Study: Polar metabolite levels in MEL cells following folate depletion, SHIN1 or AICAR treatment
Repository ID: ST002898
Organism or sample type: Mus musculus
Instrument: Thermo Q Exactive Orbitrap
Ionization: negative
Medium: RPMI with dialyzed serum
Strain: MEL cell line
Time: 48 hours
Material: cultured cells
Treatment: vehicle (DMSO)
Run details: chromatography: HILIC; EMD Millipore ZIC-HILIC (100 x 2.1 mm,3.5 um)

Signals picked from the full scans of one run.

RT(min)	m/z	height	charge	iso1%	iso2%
3.37	365.036	3.9e5	-	-	-
3.37	168.030	3.9e5	-	-	-
3.37	95.980	3.7e5	-	-	-
3.37	86.025	3.7e5	-	-	-
3.37	158.045	3.6e5	-	-	-
3.37	82.041	3.3e5	-	-	-
3.37	207.051	2.8e5	-	-	-
3.37	290.944	2.4e5	-	-	-
3.37	129.056	2.3e5	-	-	-
3.37	253.019	2.1e5	-	-	-
3.37	351.057	2.1e5	-	-	-
3.37	247.026	2.1e5	-	-	-
3.37	124.040	2.0e5	-	-	-
3.37	193.023	2.0e5	-	-	-
3.37	345.064	1.9e5	-	-	-
3.37	259.057	1.7e5	-	-	-
3.37	92.025	1.5e5	-	-	-
3.37	128.011	1.5e5	-	-	-
3.37	277.056	1.3e5	-	-	-
3.37	393.085	1.1e5	-	-	-
3.37	116.983	1.1e5	-	-	-
3.37	100.016	1.1e5	-	-	-
3.37	234.062	1.1e5	-	-	-
3.37	194.057	9.4e4	-	-	-
3.37	421.002	8.6e4	-	-	-
3.37	285.084	8.4e4	-	-	-
3.40	619.039	2.5e5	-	-	-
3.40	166.998	2.0e5	-	-	-
3.40	420.079	1.4e5	-	-	-
3.40	254.078	1.3e5	-	-	-
3.40	372.057	9.1e4	-	-	-
3.42	72.017	2.2e5	-	-	-
3.42	74.001	2.0e5	-	-	-
3.44	91.040	1.0e6	-	-	-
3.44	107.036	9.1e5	-	-	-
3.44	132.056	8.1e5	-	-	-
3.44	163.025	6.6e5	-	-	-
3.44	124.051	4.1e5	-	-	-
3.44	121.052	3.8e5	-	-	-
3.44	131.036	3.4e5	-	-	-
3.44	118.041	3.1e5	-	-	-
3.44	77.024	2.7e5	-	-	-
3.44	96.977	2.6e5	-	-	-
3.44	162.067	2.3e5	-	-	-
3.44	147.067	2.1e5	-	-	-
3.44	218.030	1.9e5	-	-	-
3.44	172.062	1.4e5	-	-	-
3.44	234.025	1.2e5	-	-	-
3.44	191.057	1.2e5	-	-	-
3.44	178.036	7.9e4	-	-	-
3.47	138.019	3.5e5	-	-	-
3.47	362.078	2.7e5	-	-	-
3.47	203.067	1.1e5	-	-	-
3.47	178.062	1.1e5	-	-	-
3.47	263.058	8.8e4	-	-	-
3.47	268.979	8.1e4	-	-	-
3.49	405.029	7.9e5	1	12	-
3.49	408.095	6.6e5	1	21	-
3.49	306.088	4.5e5	-	-	-
3.49	213.001	3.7e5	-	-	-
3.49	230.030	3.5e5	-	-	-
3.49	293.068	2.7e5	-	-	-
3.49	277.073	1.7e5	-	-	-
3.49	321.082	1.7e5	-	-	-
3.49	168.999	1.2e5	-	-	-
3.49	402.107	1.1e5	-	-	-
3.49	190.024	1.0e5	-	-	-
3.49	194.996	9.8e4	-	-	-
3.49	301.019	9.1e4	-	-	-
3.49	360.074	8.9e4	-	-	-
3.49	194.046	8.2e4	-	-	-
3.52	202.035	1.0e6	1	11	-
3.52	100.012	6.5e5	1	15	-
3.52	258.061	4.0e5	-	-	-
3.52	169.025	3.2e5	-	-	-
3.52	273.072	3.0e5	-	-	-
3.52	173.056	2.5e5	-	-	-
3.52	217.035	2.1e5	-	-	-
3.52	242.078	2.1e5	-	-	-
3.52	427.069	1.9e5	-	-	-
3.52	209.061	1.8e5	-	-	-
3.52	94.030	1.7e5	-	-	-
3.52	187.072	1.4e5	-	-	-
3.52	260.077	1.3e5	-	-	-
3.52	426.051	1.3e5	-	-	-
3.52	422.058	1.3e5	-	-	-
3.52	317.015	1.0e5	-	-	-
3.52	314.088	9.2e4	-	-	-
3.52	378.104	8.0e4	-	-	-
3.54	114.936	6.3e5	-	-	-
3.54	130.931	4.3e5	-	-	-
3.54	116.934	2.9e5	-	-	-
3.54	89.021	1.5e5	-	-	-
3.54	149.035	1.4e5	-	-	-
3.54	164.046	1.3e5	-	-	-
3.54	165.030	1.2e5	-	-	-
3.54	146.036	1.1e5	-	-	-
3.54	125.072	1.1e5	-	-	-
3.54	171.041	9.3e4	-	-	-
3.56	219.014	1.1e6	1	7	-
3.56	269.030	1.1e6	1	12	-
3.56	182.046	1.0e6	1	10	-
3.56	230.067	8.3e5	-	-	-
3.56	152.980	7.6e5	-	-	-
3.56	212.056	7.3e5	-	-	-
3.56	373.041	7.0e5	1	13	-
3.56	87.009	6.5e5	-	-	-
3.56	151.051	6.2e5	-	-	-
3.56	127.999	4.8e5	-	-	-
3.56	126.019	3.8e5	-	-	-
3.56	179.994	3.6e5	-	-	-
3.56	107.061	2.4e5	-	-	-
3.56	407.099	2.1e5	-	-	-
3.56	254.030	1.7e5	-	-	-
3.56	96.993	1.4e5	-	-	-
3.56	301.104	1.3e5	-	-	-
3.56	361.058	1.0e5	-	-	-
3.56	168.954	1.0e5	-	-	-
3.56	479.067	9.6e4	-	-	-
3.56	355.052	9.2e4	-	-	-
3.56	403.032	9.0e4	-	-	-
3.56	305.069	8.1e4	-	-	-
3.59	133.041	8.5e5	-	-	-
3.59	205.023	7.9e5	-	-	-
3.59	378.073	6.1e5	-	-	-
3.59	275.040	5.0e5	-	-	-
3.59	87.045	4.8e5	-	-	-
3.59	333.046	3.4e5	-	-	-
3.59	82.041	3.2e5	-	-	-
3.59	108.020	2.4e5	-	-	-
3.59	436.090	1.8e5	-	-	-
3.59	270.073	1.7e5	-	-	-
3.59	411.042	1.6e5	-	-	-
3.59	201.051	1.4e5	-	-	-
3.59	408.067	1.4e5	-	-	-
3.59	93.046	1.3e5	-	-	-
3.59	122.025	1.3e5	-	-	-
3.59	134.072	1.2e5	-	-	-
3.59	413.057	9.0e4	-	-	-
3.59	325.020	8.6e4	-	-	-
3.59	807.597	8.5e4	-	-	-
3.59	435.094	8.1e4	-	-	-
3.59	293.015	8.0e4	-	-	-
3.61	107.036	7.4e5	-	-	-
3.61	83.025	5.1e5	-	-	-
3.61	91.030	4.1e5	-	-	-
3.61	200.056	2.1e5	-	-	-
3.61	210.078	9.3e4	-	-	-
3.63	243.062	3.0e5	-	-	-
3.63	108.009	2.5e5	-	-	-
3.63	406.067	2.1e5	-	-	-
3.63	502.100	2.1e5	-	-	-
3.63	545.077	1.5e5	-	-	-
3.63	491.084	1.4e5	-	-	-
3.63	391.069	1.3e5	-	-	-
3.63	221.067	8.1e4	-	-	-
3.66	407.047	1.0e6	1	13	-
3.66	407.064	6.6e5	-	-	-
3.66	393.049	3.7e5	1	23	-
3.66	203.029	3.3e5	-	-	-
3.66	458.078	2.6e5	-	-	-
3.66	203.027	2.5e5	-	-	-
3.66	265.035	1.7e5	-	-	-
3.66	189.004	1.3e5	-	-	-
3.66	337.041	1.3e5	-	-	-
3.66	203.007	1.3e5	-	-	-
3.66	454.083	1.1e5	-	-	-
3.66	315.083	1.1e5	-	-	-
3.66	409.062	1.0e5	-	-	-
3.66	435.039	9.7e4	-	-	-
3.66	171.139	8.2e4	-	-	-
3.66	419.094	7.9e4	-	-	-
3.68	115.051	2.0e5	-	-	-
3.68	127.051	1.6e5	-	-	-
3.68	112.053	8.0e4	-	-	-
3.71	114.936	6.6e5	-	-	-
3.71	266.015	6.0e5	-	-	-
3.71	199.989	1.6e5	-	-	-
3.71	278.051	7.9e4	-	-	-
3.73	168.066	2.7e5	-	-	-
3.75	130.041	3.6e5	-	-	-
3.75	133.052	2.8e5	-	-	-
3.75	318.072	1.5e5	-	-	-
3.78	132.057	8.6e5	-	-	-
3.78	145.052	7.6e5	-	-	-
3.78	148.051	6.1e5	-	-	-
3.78	91.030	5.9e5	-	-	-
3.78	136.051	5.4e5	-	-	-
3.78	163.062	5.1e5	-	-	-
3.78	120.056	4.3e5	-	-	-
3.78	171.067	4.3e5	-	-	-
3.78	154.062	4.2e5	-	-	-
3.78	121.052	4.2e5	-	-	-
3.78	157.052	3.7e5	-	-	-
3.78	122.036	3.6e5	-	-	-
3.78	134.036	3.6e5	-	-	-
3.78	131.036	3.5e5	-	-	-
3.78	159.067	3.3e5	-	-	-
3.78	150.067	3.0e5	-	-	-
3.78	97.041	3.0e5	-	-	-
